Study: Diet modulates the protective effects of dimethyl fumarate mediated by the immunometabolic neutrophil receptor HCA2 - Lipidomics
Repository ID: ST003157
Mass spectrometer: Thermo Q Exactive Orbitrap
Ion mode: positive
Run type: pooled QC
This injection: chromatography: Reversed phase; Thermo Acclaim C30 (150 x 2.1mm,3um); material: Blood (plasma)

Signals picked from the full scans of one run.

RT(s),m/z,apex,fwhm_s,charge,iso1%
132,892.558,4.1e5,19,-,-
132,636.080,2.7e5,11,-,-
133,256.298,2.9e5,20,-,-
133,694.783,2.7e5,11,-,-
135,755.468,6.8e5,17,-,-
135,813.026,3.0e5,37,-,-
135,383.202,3.0e5,10,-,-
138,540.303,6.1e6,15,1,33
138,506.262,3.7e6,12,1,24
138,431.214,2.6e6,12,1,22
138,739.493,2.6e6,17,1,43
138,481.230,1.7e6,12,1,34
138,556.277,1.7e6,15,1,40
138,1007.602,1.6e6,9,1,71
138,858.782,6.0e5,11,1,86
138,958.092,5.9e5,12,-,-
138,890.221,5.9e5,10,-,-
138,835.288,4.9e5,9,-,-
138,936.834,4.6e5,13,-,-
138,947.587,4.5e5,17,-,-
138,839.855,3.9e5,10,-,-
138,837.524,3.8e5,15,-,-
138,318.238,3.3e5,12,-,-
138,735.461,3.1e5,14,-,-
138,790.511,3.0e5,29,-,-
138,869.788,3.0e5,14,-,-
139,450.295,3.2e6,11,1,28
139,957.588,2.6e6,11,-,-
139,603.290,2.4e6,14,1,44
139,621.300,2.1e6,14,1,39
139,398.324,1.5e6,9,-,-
139,935.607,1.5e6,7,-,-
139,985.620,1.2e6,9,-,-
139,500.311,1.2e6,12,1,28
139,506.322,1.1e6,9,-,-
139,643.282,9.2e5,11,-,-
139,468.341,6.4e5,10,-,-
139,361.272,6.4e5,17,-,-
139,468.272,5.8e5,9,-,-
139,947.336,5.3e5,9,1,88
